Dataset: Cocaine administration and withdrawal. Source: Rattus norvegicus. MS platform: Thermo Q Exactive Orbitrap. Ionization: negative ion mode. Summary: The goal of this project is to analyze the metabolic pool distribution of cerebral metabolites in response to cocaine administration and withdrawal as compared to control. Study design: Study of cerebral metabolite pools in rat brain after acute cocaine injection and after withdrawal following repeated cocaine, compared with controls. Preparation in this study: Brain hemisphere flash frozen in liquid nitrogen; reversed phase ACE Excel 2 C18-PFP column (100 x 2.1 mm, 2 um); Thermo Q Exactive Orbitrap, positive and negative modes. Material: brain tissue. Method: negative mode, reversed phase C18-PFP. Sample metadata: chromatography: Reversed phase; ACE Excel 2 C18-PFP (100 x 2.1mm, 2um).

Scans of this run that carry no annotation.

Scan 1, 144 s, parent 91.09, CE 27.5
59.01:80 71.03:90 88.98:48 90.84:999

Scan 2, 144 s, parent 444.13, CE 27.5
190.01:37 192.07:229 207.08:82 283.25:36 383.13:293 400.07:999 427.05:600

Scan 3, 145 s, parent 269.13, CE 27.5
112.94:37 130.93:448 175.99:32 181.12:50 194.05:97 207.10:54 225.04:316 241.16:58 251.04:999 252.12:31 255.03:54

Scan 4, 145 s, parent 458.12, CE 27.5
148.05:39 193.96:163 195.06:32 219.02:999 220.11:48 238.00:973 239.17:39 297.06:113 413.15:31 414.12:64 439.06:59 440.14:52

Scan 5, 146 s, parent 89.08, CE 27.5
88.03:107 89.00:999

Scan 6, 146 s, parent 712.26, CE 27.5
319.34:148 322.11:471 370.02:207 384.46:193 388.21:170 450.31:242 451.40:232 517.38:313 554.89:235 570.48:226 631.04:297 649.01:244 652.36:181 667.16:769 668.64:449 670.36:493 680.85:759 681.70:182 692.96:831 694.23:999 695.05:921 702.68:450

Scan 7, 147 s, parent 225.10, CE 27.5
80.96:43 82.97:330 125.09:31 143.03:58 181.07:93 192.04:999 193.03:103 207.10:197

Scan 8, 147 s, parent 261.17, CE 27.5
86.04:44 130.02:37 130.99:108 132.03:42 185.97:277 187.06:32 199.07:207 217.05:999 218.17:131

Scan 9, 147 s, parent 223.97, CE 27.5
191.99:999

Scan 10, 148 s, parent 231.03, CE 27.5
73.89:999 156.04:994 157.00:59 185.95:30 187.14:70 188.10:278 189.18:38

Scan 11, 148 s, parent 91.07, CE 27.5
59.00:80 70.88:78 89.06:46 90.95:999

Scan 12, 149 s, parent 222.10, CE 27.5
74.04:74 85.94:203 147.03:584 148.04:31 159.97:999 161.04:58 178.08:39 203.98:459

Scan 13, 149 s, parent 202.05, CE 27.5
113.94:62 130.04:240 140.03:48 158.02:999 159.05:40

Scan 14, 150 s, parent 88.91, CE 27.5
88.90:999

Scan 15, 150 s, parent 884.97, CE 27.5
756.23:56 764.60:394 765.58:56 773.55:999 774.43:206 866.03:124 867.19:36

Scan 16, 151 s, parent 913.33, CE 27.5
792.61:90 793.50:64 801.58:999 802.55:210

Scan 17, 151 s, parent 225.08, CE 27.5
80.90:155 82.91:999 124.94:69 143.03:255 178.07:48 179.99:103 180.99:37 192.14:132 193.95:92 206.07:42 207.11:516

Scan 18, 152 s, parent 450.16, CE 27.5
142.89:273 160.96:207 178.88:388 185.02:259 202.14:544 203.16:417 221.13:191 244.84:154 288.09:999 377.20:426 378.22:130 379.15:163 387.14:151 388.30:158 404.42:147 405.44:192 406.14:161 407.19:368 431.19:811 432.10:546 432.98:421 440.07:255

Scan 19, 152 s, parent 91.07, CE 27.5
58.91:65 70.96:83 88.91:42 90.88:999

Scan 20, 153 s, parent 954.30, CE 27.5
718.60:80 831.84:41 834.28:33 839.93:96 840.64:36 879.39:36 888.14:160 893.18:41 896.79:224 897.59:31 914.70:32 921.13:37 927.57:86 928.47:60 934.80:33 936.33:999 937.15:902 938.07:158 942.34:35

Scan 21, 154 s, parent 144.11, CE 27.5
125.04:6 143.95:999

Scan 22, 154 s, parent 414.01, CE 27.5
190.13:169 192.11:40 251.09:132 294.12:42 311.16:47 334.16:37 341.17:490 352.37:46 353.24:233 355.05:99 370.15:105 395.07:72 396.12:336 397.16:999 398.17:58

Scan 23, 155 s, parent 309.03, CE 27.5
264.95:999 266.10:46

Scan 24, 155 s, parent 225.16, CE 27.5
80.92:143 82.88:999 125.03:63 143.09:218 207.05:518 208.15:51 209.25:53

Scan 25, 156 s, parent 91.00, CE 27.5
58.85:76 70.91:83 88.77:35 91.02:999

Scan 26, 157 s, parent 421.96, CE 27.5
334.10:68 378.07:350 404.99:999

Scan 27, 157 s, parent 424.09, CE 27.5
379.06:120 405.99:399 407.13:999 408.08:41

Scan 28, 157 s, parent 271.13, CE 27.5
112.85:94 131.06:999 132.03:38 169.12:73 182.91:100 196.08:484 197.18:204 209.02:126 227.07:294 243.12:48 252.98:68

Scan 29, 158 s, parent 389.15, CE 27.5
195.03:39 230.01:31 245.05:73 248.04:72 263.10:335 264.16:51 289.07:142 307.10:999 308.10:134 309.11:42

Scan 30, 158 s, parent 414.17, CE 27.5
190.05:158 293.21:35 294.15:47 334.09:46 341.04:450 342.14:54 353.04:299 354.13:35 396.38:296 397.09:999 398.22:76

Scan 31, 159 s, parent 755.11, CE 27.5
711.05:160 718.06:96 724.16:55 733.08:999 733.94:108 740.04:219 740.97:32

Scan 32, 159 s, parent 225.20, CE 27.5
80.98:156 82.94:999 84.01:40 124.98:92 143.00:229 207.08:560 208.09:76 209.05:76

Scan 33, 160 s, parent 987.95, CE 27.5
422.17:459 536.43:516 573.24:343 797.42:935 803.04:355 809.58:323 811.57:292 818.95:287 850.74:332 871.50:733 880.42:327 899.89:523 926.24:451 934.31:844 948.82:339 959.28:318 968.72:439 969.51:899 970.26:429 971.13:999 973.85:414 974.69:335

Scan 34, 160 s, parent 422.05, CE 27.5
334.07:83 377.99:393 405.00:999 406.09:31

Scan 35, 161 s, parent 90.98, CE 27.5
59.03:59 70.97:76 89.15:51 90.94:999

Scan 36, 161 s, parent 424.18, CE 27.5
263.13:44 378.98:105 406.08:271 407.07:999 408.14:63

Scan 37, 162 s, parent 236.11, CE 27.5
87.94:999 147.00:819 148.02:62 164.06:426 174.02:33 192.10:314 218.01:55 220.09:45

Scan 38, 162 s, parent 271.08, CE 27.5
112.98:135 131.06:999 132.09:35 192.11:40 196.10:437 197.21:138 209.17:103 227.21:350 253.11:103

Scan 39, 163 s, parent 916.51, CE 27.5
804.10:47 841.98:57 849.81:74 850.81:138 859.10:41 863.21:57 871.87:35 889.25:38 890.12:202 891.19:54 898.84:999 899.58:614

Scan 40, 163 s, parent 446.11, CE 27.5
334.14:77 364.13:146 366.12:999 367.11:183

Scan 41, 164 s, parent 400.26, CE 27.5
189.97:81 192.03:398 207.08:175 383.10:999

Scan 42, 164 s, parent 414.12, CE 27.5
338.15:325 355.09:999 396.12:64 397.13:38

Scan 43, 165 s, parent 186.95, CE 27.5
79.93:307 80.92:265 106.94:504 108.06:21 186.94:999

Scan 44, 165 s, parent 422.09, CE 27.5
287.02:85 378.04:94 405.06:999 406.23:71

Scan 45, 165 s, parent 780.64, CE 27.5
482.33:904 483.42:271 484.29:34 659.62:42 660.32:40 665.60:139 674.55:233 675.45:80 683.79:52 707.16:40 713.13:49 721.93:52 748.92:32 749.90:61 756.72:352 757.73:62 762.66:304 763.61:93 765.65:999 766.58:192 771.59:783 772.55:58

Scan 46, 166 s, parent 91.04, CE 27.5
58.94:65 70.89:75 88.93:42 91.02:999

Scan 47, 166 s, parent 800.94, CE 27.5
383.14:76 400.18:999 783.53:35

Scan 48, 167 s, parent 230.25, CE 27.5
73.96:999 74.95:33 97.97:32 116.02:49 168.97:56 184.10:94 185.08:153 186.06:281 186.98:92 211.07:70 212.14:86

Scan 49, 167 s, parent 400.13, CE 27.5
190.03:215 192.07:999 207.10:445 383.12:996

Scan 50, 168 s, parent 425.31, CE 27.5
127.08:124 179.98:44 215.25:54 226.03:35 264.11:37 308.30:52 381.22:44 406.11:72 407.10:999 408.15:222 409.28:35

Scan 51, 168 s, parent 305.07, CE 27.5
165.00:52 179.94:98 218.19:81 261.01:999 262.05:140

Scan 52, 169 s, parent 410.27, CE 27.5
127.99:258 219.20:96 263.15:514 264.21:76 281.15:966 282.16:132 348.17:40 366.19:104 391.21:39 392.23:999 393.21:221

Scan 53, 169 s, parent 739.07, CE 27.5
514.29:56 515.32:130 637.12:41 645.84:67 646.66:46 666.31:62 674.70:36 699.04:216 699.84:57 708.11:999 708.89:186 710.27:87 711.38:35 717.05:122 721.08:875 721.92:140 730.03:531

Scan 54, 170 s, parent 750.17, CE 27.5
563.37:37 634.96:164 635.91:34 656.75:71 657.74:59 663.58:31 666.36:71 667.39:35 685.63:40 688.32:74 710.35:100 719.07:768 719.94:170 728.14:999 728.88:306 731.33:126 732.31:165 740.96:417

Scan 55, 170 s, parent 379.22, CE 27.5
217.05:999 218.19:75

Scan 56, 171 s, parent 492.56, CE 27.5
166.99:193 281.22:190 332.53:120 343.13:90 354.64:128 355.26:108 365.42:431 374.38:537 375.33:127 424.44:232 430.50:833 447.19:85 448.28:153 460.49:79 469.21:124 471.77:999 473.73:323 475.00:114 476.09:103 477.79:334 478.81:91 480.47:682

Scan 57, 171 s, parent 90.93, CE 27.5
58.99:55 70.97:74 88.85:54 90.92:999

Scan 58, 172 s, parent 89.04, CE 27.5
58.94:6 71.00:7 88.87:999

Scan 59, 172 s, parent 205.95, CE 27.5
161.89:999

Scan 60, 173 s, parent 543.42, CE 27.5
364.06:39 453.97:31 470.74:34 484.08:55 499.25:31 503.07:33 507.06:141 524.07:51 524.88:108 526.18:67 527.26:80 528.27:37 531.40:999 535.81:513
